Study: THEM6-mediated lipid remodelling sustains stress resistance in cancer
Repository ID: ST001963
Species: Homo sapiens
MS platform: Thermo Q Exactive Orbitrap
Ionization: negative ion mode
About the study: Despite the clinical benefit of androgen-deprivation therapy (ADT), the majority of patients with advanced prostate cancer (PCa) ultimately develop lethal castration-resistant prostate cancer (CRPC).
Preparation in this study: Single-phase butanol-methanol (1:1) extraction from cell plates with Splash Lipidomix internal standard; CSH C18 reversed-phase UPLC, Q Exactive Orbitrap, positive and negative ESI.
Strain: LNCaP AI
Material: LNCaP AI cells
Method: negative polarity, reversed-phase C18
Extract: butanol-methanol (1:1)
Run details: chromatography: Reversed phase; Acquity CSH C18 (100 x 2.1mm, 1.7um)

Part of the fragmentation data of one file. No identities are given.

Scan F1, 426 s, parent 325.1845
peakList = [(50.0190, 5), (50.0810, 6), (80.0113, 7), (183.0129, 28), (235.9325, 7), (325.1848, 999)]

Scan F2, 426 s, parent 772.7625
peakList = [(113.0539, 159), (114.0995, 140), (168.0820, 148), (279.2329, 645), (280.2365, 623), (281.2482, 999), (282.2517, 632), (414.2496, 171), (424.7948, 180), (442.8054, 263), (460.8163, 315), (478.8273, 342), (522.1498, 168), (559.1761, 187)]

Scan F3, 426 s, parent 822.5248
peakList = [(57.9029, 79), (83.0447, 89), (110.1395, 86), (117.0587, 102), (147.0309, 103), (152.9960, 480), (193.8986, 99), (197.8220, 97), (241.0129, 170), (253.2160, 134), (267.2340, 131), (281.2499, 227), (305.2486, 999), (306.2531, 357), (307.2632, 229), (331.2638, 169), (357.2496, 101), (703.0867, 142), (755.2215, 117), (822.5280, 791)]

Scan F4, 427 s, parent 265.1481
peakList = [(96.9601, 300), (111.0571, 7), (162.9120, 7), (265.1480, 999)]

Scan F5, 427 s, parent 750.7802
peakList = [(59.0232, 58), (96.8955, 66), (96.9694, 117), (135.9523, 67), (137.1721, 72), (176.9353, 86), (194.9462, 100), (216.9278, 105), (247.8883, 73), (255.2316, 107), (282.2516, 75), (318.8782, 153), (342.2605, 86), (402.8126, 119), (420.8257, 441), (438.8344, 281), (456.8475, 999), (584.0884, 88), (609.9068, 98)]

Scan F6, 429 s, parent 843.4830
peakList = [(96.9602, 150), (152.9960, 92), (162.0574, 38), (200.7789, 42), (253.2175, 561), (278.0038, 37), (279.2325, 76), (281.2487, 999), (745.5077, 470), (831.6725, 53)]

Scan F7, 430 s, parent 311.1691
peakList = [(105.8524, 7), (183.0127, 26), (311.1691, 999)]

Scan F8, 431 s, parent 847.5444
peakList = [(154.1728, 160), (241.0113, 355), (242.9828, 159), (252.1946, 178), (253.2180, 176), (255.2335, 216), (256.2360, 179), (267.2336, 805), (281.2490, 896), (282.2511, 258), (295.2648, 213), (305.2467, 196), (469.7157, 208), (749.5228, 264), (847.5367, 999)]

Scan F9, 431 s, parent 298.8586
peakList = [(61.8686, 779), (130.0410, 906), (150.3471, 775), (249.3682, 999)]

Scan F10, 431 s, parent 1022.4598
peakList = [(78.9587, 348), (96.9696, 999), (104.1388, 71), (176.9358, 177), (192.0978, 70), (194.9465, 322), (258.2854, 77), (305.2999, 95), (326.0465, 83), (354.2975, 74), (543.2910, 94), (654.3446, 78)]

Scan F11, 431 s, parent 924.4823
peakList = [(78.9588, 325), (96.9695, 999), (162.1840, 60), (176.9362, 341), (194.9464, 91), (201.8397, 66), (748.6653, 72)]

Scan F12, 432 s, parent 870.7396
peakList = [(78.9586, 96), (96.9599, 414), (96.9696, 113), (241.0119, 93), (281.2499, 999), (540.7817, 97), (657.0699, 105), (772.5242, 146)]

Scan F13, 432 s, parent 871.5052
peakList = [(96.9602, 217), (152.9960, 44), (241.0124, 43), (281.2488, 999), (289.2180, 43), (400.7219, 31), (566.3682, 31), (692.1205, 31), (773.5306, 227)]

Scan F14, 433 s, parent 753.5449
peakList = [(78.9588, 180), (92.1271, 106), (92.9226, 92), (95.9809, 94), (113.9123, 96), (152.9960, 577), (241.2179, 999), (241.2377, 125), (288.2930, 443), (377.2104, 172), (666.5089, 141)]

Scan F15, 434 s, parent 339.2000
peakList = [(78.0646, 22), (96.9694, 29), (162.8392, 22), (226.9564, 26), (339.2001, 999)]

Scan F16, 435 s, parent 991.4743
peakList = [(78.9303, 30), (134.9714, 30), (281.2487, 999), (281.2800, 32), (343.9921, 38), (463.1383, 33), (480.7265, 36), (542.1786, 33), (687.7062, 34), (773.5378, 327), (808.9887, 39)]

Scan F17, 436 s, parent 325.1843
peakList = [(175.9388, 6), (183.0130, 13), (219.9793, 6), (221.0671, 6), (325.1846, 999)]

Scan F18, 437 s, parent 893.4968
peakList = [(82.2984, 21), (87.8513, 30), (94.3163, 24), (134.4109, 26), (281.2490, 999), (416.2967, 26), (773.5377, 257)]

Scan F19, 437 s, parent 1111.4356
peakList = [(76.9736, 39), (103.9063, 38), (137.1091, 47), (159.0297, 38), (160.9832, 46), (269.9890, 48), (281.2488, 999), (291.0479, 50), (388.1319, 49), (511.3443, 49), (773.5358, 434)]

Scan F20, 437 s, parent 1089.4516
peakList = [(96.9692, 63), (97.9022, 41), (192.0445, 47), (193.1651, 50), (193.2468, 44), (217.1336, 50), (258.0299, 51), (281.2487, 999), (296.1785, 50), (730.4954, 53), (773.5381, 570), (782.2880, 69), (893.4863, 60)]

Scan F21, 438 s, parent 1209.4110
peakList = [(143.0311, 96), (281.2492, 999), (330.1538, 100), (405.4630, 102), (644.0781, 99), (773.5386, 789)]

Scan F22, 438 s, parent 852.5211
peakList = [(61.9758, 49), (71.0342, 52), (78.9587, 266), (83.0147, 56), (96.9695, 999), (110.1060, 65), (131.0968, 65), (196.0285, 66), (541.3557, 82)]

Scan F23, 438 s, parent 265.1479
peakList = [(96.9601, 264), (237.1302, 9), (242.7420, 8), (244.9045, 7), (265.1481, 999)]

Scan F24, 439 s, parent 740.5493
peakList = [(152.9962, 81), (171.0066, 33), (241.2175, 410), (288.2927, 999), (289.2979, 23), (740.5485, 252)]

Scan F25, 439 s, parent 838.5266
peakList = [(96.9602, 83), (152.9962, 31), (241.2178, 476), (288.2928, 999), (289.2971, 31), (735.0802, 26), (740.5499, 475), (741.5548, 28)]

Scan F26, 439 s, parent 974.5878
peakList = [(78.0338, 47), (78.9586, 343), (96.9696, 999), (148.9018, 56), (417.4508, 56), (465.2532, 65)]

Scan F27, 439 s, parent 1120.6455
peakList = [(78.9588, 553), (96.9696, 999), (125.9671, 36), (143.1307, 40), (160.9084, 36), (263.8057, 38), (336.9344, 36), (468.8461, 35), (701.7416, 43), (1120.6455, 74)]

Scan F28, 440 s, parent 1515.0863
peakList = [(125.0446, 36), (136.3578, 48), (241.2185, 57), (261.2295, 41), (281.2491, 999), (288.2917, 265), (550.6223, 41), (550.7070, 43), (740.5497, 238), (773.5333, 378), (1329.6526, 56)]

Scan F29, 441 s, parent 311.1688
peakList = [(183.0122, 28), (193.1192, 5), (236.8040, 7), (311.1690, 999)]

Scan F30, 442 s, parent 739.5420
peakList = [(78.9586, 46), (152.9958, 115), (171.0063, 52), (241.2175, 562), (241.2419, 23), (287.2563, 21), (287.2866, 392), (288.2928, 999), (377.2119, 27), (469.2602, 48), (739.5409, 91)]

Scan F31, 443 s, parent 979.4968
peakList = [(109.9706, 48), (110.0628, 46), (134.1354, 64), (152.9952, 66), (185.8502, 57), (241.0113, 200), (246.0551, 48), (255.2329, 385), (305.2484, 393), (391.2274, 76), (393.0848, 57), (395.2216, 68), (618.4496, 64), (791.3820, 64), (859.5382, 999)]

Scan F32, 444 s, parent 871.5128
peakList = [(96.9601, 192), (152.9958, 22), (281.2488, 999), (282.2514, 34), (773.5366, 200)]

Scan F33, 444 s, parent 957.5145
peakList = [(78.9586, 58), (96.9601, 171), (152.9959, 63), (179.8943, 46), (241.0118, 234), (255.2332, 250), (301.9167, 51), (305.2490, 295), (346.8505, 43), (371.4362, 49), (425.0139, 53), (538.0568, 49), (553.2792, 59), (859.5374, 999)]

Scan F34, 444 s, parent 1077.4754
peakList = [(78.9588, 24), (148.9852, 22), (152.9961, 35), (241.0127, 170), (255.2322, 146), (283.2621, 26), (305.2485, 208), (371.0096, 23), (391.2239, 36), (457.2603, 21), (485.9818, 23), (526.5867, 29), (553.2808, 75), (859.5372, 999)]

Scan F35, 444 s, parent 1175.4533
peakList = [(148.9440, 64), (183.9771, 60), (220.8641, 67), (287.8094, 76), (305.2475, 103), (539.6344, 74), (631.6821, 91), (859.5413, 999)]

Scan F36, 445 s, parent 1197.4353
peakList = [(91.0607, 71), (111.1111, 67), (171.8657, 70), (220.7925, 69), (223.0035, 75), (255.2322, 93), (305.2479, 87), (470.4102, 78), (493.0696, 75), (611.9246, 73), (642.5240, 87), (679.5414, 91), (836.6046, 81), (859.5380, 999)]

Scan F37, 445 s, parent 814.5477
peakList = [(78.9589, 282), (96.9697, 999)]

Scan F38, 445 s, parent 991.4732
peakList = [(107.9798, 52), (210.8689, 73), (281.2491, 999), (552.4615, 72), (736.6544, 63), (773.5382, 682)]

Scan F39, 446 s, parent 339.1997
peakList = [(60.3689, 19), (74.6101, 22), (87.8343, 21), (207.6698, 37), (339.1998, 999)]

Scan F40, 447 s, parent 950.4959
peakList = [(78.9587, 174), (96.9697, 999), (110.1033, 69), (116.1443, 74), (176.9358, 91), (194.9467, 127), (387.1981, 85), (399.7637, 72), (410.0329, 81), (439.1953, 74), (451.3964, 73), (541.4971, 91), (597.0192, 93), (614.4878, 77), (881.0842, 94)]
